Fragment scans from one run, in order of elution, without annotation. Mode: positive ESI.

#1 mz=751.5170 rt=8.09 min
m/z,Intensity
751.5181,100
445.2339,3
749.4564,2
348.6792,2

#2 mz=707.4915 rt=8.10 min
m/z,Intensity
707.4907,100
705.4325,1
506.3036,1

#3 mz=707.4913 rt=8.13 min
m/z,Intensity
707.4907,100
317.2064,13
705.4739,6
534.5222,4
672.4332,4

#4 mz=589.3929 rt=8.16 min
m/z,Intensity
589.3914,100
587.5504,22
531.3854,14
558.0156,12
317.2074,10
587.3339,8
587.3798,6
587.4261,5
407.1863,5
147.1175,5

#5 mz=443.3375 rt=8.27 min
m/z,Intensity
443.3345,100
189.1645,17
119.0861,14
95.0848,9
133.1019,9
397.3470,7
161.1333,6
165.0858,6
123.1142,6
163.1479,6
216.1795,5
169.1008,5
192.1840,5
237.1036,5
296.1710,5

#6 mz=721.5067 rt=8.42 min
m/z,Intensity
721.5077,100
309.3072,7
308.3027,6
548.5445,6
293.2141,5

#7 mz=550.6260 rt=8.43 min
m/z,Intensity
550.6295,100
509.2818,10
510.2818,7
298.3441,6
547.3560,6
547.4042,4
548.3660,4
451.3548,3

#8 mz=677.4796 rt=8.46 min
m/z,Intensity
677.4797,100
216.9265,4
675.4346,4

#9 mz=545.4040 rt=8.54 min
m/z,Intensity
545.4026,100
140.0669,2

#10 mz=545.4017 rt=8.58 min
m/z,Intensity
545.4017,100
543.3976,5
135.1128,4

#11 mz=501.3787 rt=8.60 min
m/z,Intensity
501.3777,100
498.2749,5
145.1025,5
369.3490,4
499.2971,4
158.9673,4
107.9661,4

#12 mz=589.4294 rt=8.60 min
m/z,Intensity
589.4279,100
587.5463,47
587.4205,6
558.0236,5
472.3661,4
587.3589,4

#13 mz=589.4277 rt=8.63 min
m/z,Intensity
587.5499,100
589.4267,95
325.2123,10
558.0150,10
317.1741,8
287.1943,7
587.4222,7
586.0431,7
587.3328,5

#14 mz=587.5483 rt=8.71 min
m/z,Intensity
587.5491,100
558.0134,12
586.0319,9
584.8873,8
544.2822,7
197.0820,7
142.9393,7
584.3948,6

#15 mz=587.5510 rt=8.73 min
m/z,Intensity
587.5476,100
558.0106,8
543.2742,5
583.9106,5
585.4033,5
584.3967,4
142.9375,4

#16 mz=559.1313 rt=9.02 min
m/z,Intensity
559.1301,100
301.2132,15
557.3849,5
357.0644,5
557.3354,5
197.0822,3
233.1256,3

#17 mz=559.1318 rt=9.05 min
m/z,Intensity
559.1318,100
301.0600,6
301.2142,5
357.0677,4
223.0629,3

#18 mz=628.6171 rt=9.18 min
m/z,Intensity
628.6123,100
321.3285,35
327.2277,10
80.9471,6
626.2871,6
207.1026,5
301.2155,5
614.5944,5

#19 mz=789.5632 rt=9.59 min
m/z,Intensity
789.5638,100
184.0714,15
123.0404,7
415.2820,5
787.5543,5
398.2851,5
235.0946,4
486.2659,4
485.3107,4

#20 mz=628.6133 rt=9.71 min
m/z,Intensity
628.6143,100
321.3268,47
308.2992,13
355.0698,11
223.0616,10
184.8888,9
356.0720,7
281.0526,6
341.1643,6
322.3281,5
625.0328,5
625.4053,5

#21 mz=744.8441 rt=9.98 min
m/z,Intensity
744.8455,100
126.0214,11
184.0737,10
433.2383,10
466.2990,10
308.2968,10
415.2229,8
184.8932,7
488.2780,6
505.3513,6

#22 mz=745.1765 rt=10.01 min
m/z,Intensity
745.1771,100
466.3002,13
488.2762,9
184.0717,9
339.2861,8
434.2397,6
743.1548,6
743.4728,6
467.3110,5
742.4705,5
197.0797,5
284.8132,4
175.1396,4
743.5196,4

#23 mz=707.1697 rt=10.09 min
m/z,Intensity
707.1678,100
357.0712,5
313.2760,4
301.0562,3
355.0727,3
704.4943,3
111.1177,3
705.4427,3
357.2786,3
705.4998,3
184.8894,3
284.8135,2
175.1333,2
703.5550,2
431.0878,2
184.0764,2
356.0800,2

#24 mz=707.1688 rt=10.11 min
m/z,Intensity
707.1695,100
357.0681,5
355.0732,3
361.0228,3
299.0617,3
356.0714,3
223.0618,2
414.2984,2
705.4512,2
300.0585,2
225.0462,2
301.0576,2
705.5010,2
281.0584,2
285.0093,1
211.0894,1
221.0852,1
161.1316,1
372.1066,1
158.9604,1
184.8854,1

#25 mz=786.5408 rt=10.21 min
m/z,Intensity
786.5386,100
184.0733,21
284.8149,8
486.2697,7
148.0045,7

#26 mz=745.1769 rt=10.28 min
m/z,Intensity
745.1770,100
184.0732,5
308.2975,5
431.2733,4
438.2881,4
433.2423,4
743.5631,4
126.0220,3
467.3084,3
742.5199,3
237.1093,3
342.7739,3

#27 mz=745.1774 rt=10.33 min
m/z,Intensity
745.1779,100
433.2310,7
184.0741,5
308.2992,4
313.2790,4
184.8884,3
341.2878,3
284.8141,3
664.0310,3
295.1477,3
123.0433,3
115.0745,3

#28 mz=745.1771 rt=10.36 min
m/z,Intensity
745.1763,100
433.2381,5
438.2849,5
743.5156,4
284.8194,3
195.0047,3
743.5803,3
434.2408,3
554.3676,3
466.2963,3
496.3459,2
540.0015,2
737.5010,2
525.3631,2

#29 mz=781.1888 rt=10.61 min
m/z,Intensity
781.1870,100
357.0684,9
355.0695,9
356.0700,6
371.1029,6
299.0636,5
223.0629,5
359.0266,3
373.0921,3
283.0579,3
300.0680,3
292.2951,3
281.0544,2
361.0252,2
286.0099,2
358.0676,2
193.0809,2
343.0208,2
108.0851,2
284.8177,2
164.9192,2
149.0458,2
429.0858,2
224.0633,2
264.2703,2
341.0176,2
342.7702,2
430.0802,2

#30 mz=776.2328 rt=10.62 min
m/z,Intensity
355.0688,100
356.0715,34
359.0278,34
223.0648,32
299.0615,29
429.0874,27
300.0685,22
371.1024,19
357.0655,19
281.0512,16
285.0115,16
341.0172,16
225.0413,12
372.1008,10
297.0839,9
373.1028,9
282.0533,9
445.1171,8
773.5984,8
342.0149,7
491.2853,7
149.9986,7
361.0283,7
504.1067,7
358.0746,6
760.7585,6
107.9686,6
301.0579,6

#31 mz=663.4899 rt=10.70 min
m/z,Intensity
663.4873,100
421.2703,18
576.4567,14
264.2706,9
311.2951,9
495.2635,9
577.4589,8
661.4860,6
284.8111,5
137.0580,5
645.4897,5
181.0820,4
607.3892,4
551.3299,3
267.1676,3
496.2675,3
646.4654,3
292.2985,3
128.0295,3
647.6510,3

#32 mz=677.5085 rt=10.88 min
m/z,Intensity
677.5118,100
142.9382,26
264.2749,13
435.2775,10
197.0786,8
675.5299,8
119.0848,8
590.4796,8
292.3012,7
674.5699,7
265.2627,6
323.1505,6
471.3341,5
339.1440,5

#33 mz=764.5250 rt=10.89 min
m/z,Intensity
764.5242,100
597.2895,7
762.5342,5
761.5642,4
438.2832,4
471.3531,4
181.0918,3

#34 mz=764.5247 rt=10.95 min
m/z,Intensity
764.5253,100
438.2849,9
197.0756,7
761.5757,6
255.1226,6
383.1675,5
99.0798,4

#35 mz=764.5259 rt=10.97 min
m/z,Intensity
764.5233,100
123.0405,4
181.0822,4
349.1675,4
761.5112,4
761.5714,3
148.0037,3
435.2079,3
409.2710,3

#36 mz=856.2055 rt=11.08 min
m/z,Intensity
856.2029,100
357.0733,18
356.0725,14
355.0739,13
190.9017,11
371.1039,10
372.0980,8
431.0859,7
300.0676,6
358.0709,6
223.0634,5
813.0361,5
225.0591,5
361.0256,5
123.0437,5
286.0142,5
373.1017,5
360.0251,5
445.1241,5
281.0538,5
301.0598,5
167.0555,4
107.9672,4

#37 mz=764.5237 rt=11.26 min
m/z,Intensity
764.5223,100
761.5445,4
123.0425,3
137.0573,3
761.1738,2
409.2640,2
117.0936,2
496.3319,2
677.4948,2
493.2363,2
279.1525,2

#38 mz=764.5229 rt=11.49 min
m/z,Intensity
764.5245,100
123.0410,5
137.0557,4
209.0765,4
351.1852,3
519.2446,3
193.0840,3
237.1131,2
593.3104,2

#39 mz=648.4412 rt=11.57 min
m/z,Intensity
648.4407,100
123.0412,5
645.5684,5
197.0777,4
121.0631,4
253.1048,4
645.4423,3
117.0906,3
206.8937,3
646.5660,3
293.1353,3
291.1525,3
308.2969,3

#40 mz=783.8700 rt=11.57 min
m/z,Intensity
783.8707,100
764.5272,8
782.1811,8
295.1225,6
781.1812,6
124.0862,6
107.9661,5
209.0828,5

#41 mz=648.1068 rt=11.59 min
m/z,Intensity
648.1054,100
123.0423,8
181.0811,5
184.8877,4
80.9485,4
357.1437,4
385.1726,3
193.0843,3
211.0946,3
645.5021,3
237.1065,3
467.3044,3
421.2433,3
645.5903,3
137.0579,3
269.1346,3
209.0802,3

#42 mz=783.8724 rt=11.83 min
m/z,Intensity
783.8719,100
782.1898,2
780.2765,2
237.1113,2
496.3333,2
107.9689,1
780.2048,1
781.1946,1
209.0777,1
179.0697,1
216.9214,1
409.2573,1
271.1149,1
195.0964,1
123.0427,1
175.0365,1
197.0806,1
395.1684,1
179.1042,1

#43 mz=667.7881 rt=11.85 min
m/z,Intensity
667.7864,100
311.2953,8
209.0791,5
255.1178,4
181.0867,4
421.2196,3
666.1922,3
123.0401,3
665.5569,3
665.3633,3

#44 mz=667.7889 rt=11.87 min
m/z,Intensity
667.7883,100
311.2954,11
666.2010,6
209.0817,3
293.1352,3
665.4517,3
158.9630,3
223.0920,3
181.0846,3
267.1203,3
295.1538,3
323.1471,2
365.1934,2
665.5821,2
197.0809,2
140.0681,2
148.9823,2
237.1116,2
311.1426,2
325.1715,2
665.9506,2
123.0422,2
389.2475,2

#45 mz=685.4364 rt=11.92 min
m/z,Intensity
685.4363,100

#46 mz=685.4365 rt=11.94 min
m/z,Intensity
685.4359,100

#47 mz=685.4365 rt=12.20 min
m/z,Intensity
685.4369,100
683.4415,4
158.9636,4
181.0847,3
682.4488,3
226.9478,3
683.3636,3
123.0410,2
195.0995,2
235.1319,2
385.1880,2
193.0850,2
683.8527,1

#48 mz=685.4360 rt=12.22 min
m/z,Intensity
685.4380,100
683.4288,4
80.9485,2
184.8879,2
271.1163,2
311.1437,2
683.3536,2
197.0778,2
123.0434,2
223.0884,2
267.1525,2
409.2776,2

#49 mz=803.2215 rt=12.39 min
m/z,Intensity
803.2191,100
799.8658,7
783.8762,6
237.1074,4
295.1503,4
226.9497,4
123.0417,4
799.5425,4

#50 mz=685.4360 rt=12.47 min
m/z,Intensity
685.4354,100
683.4272,13
181.0864,7
683.6375,7
197.0775,6
158.9629,5
137.0572,5
325.1313,4
216.9190,4
123.0434,4
381.1886,4
226.9531,3
682.4484,3
231.0658,3
295.1491,3
439.0356,3
151.0734,3

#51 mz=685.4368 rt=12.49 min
m/z,Intensity
685.4362,100
683.4744,5
209.0781,4
297.1315,4
193.0870,4
329.1602,4
683.4429,3
181.0826,3
175.0331,3
197.0760,3
683.5730,3
137.0567,3
682.5975,3
683.3591,3
123.0425,3
311.1463,3
354.1638,3
243.9455,3

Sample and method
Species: Homo sapiens
MS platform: maXis
Study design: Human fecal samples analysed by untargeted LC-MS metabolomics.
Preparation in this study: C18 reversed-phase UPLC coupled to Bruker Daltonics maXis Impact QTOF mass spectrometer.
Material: feces
Method: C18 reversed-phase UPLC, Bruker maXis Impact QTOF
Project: ONR - Human- QTOF
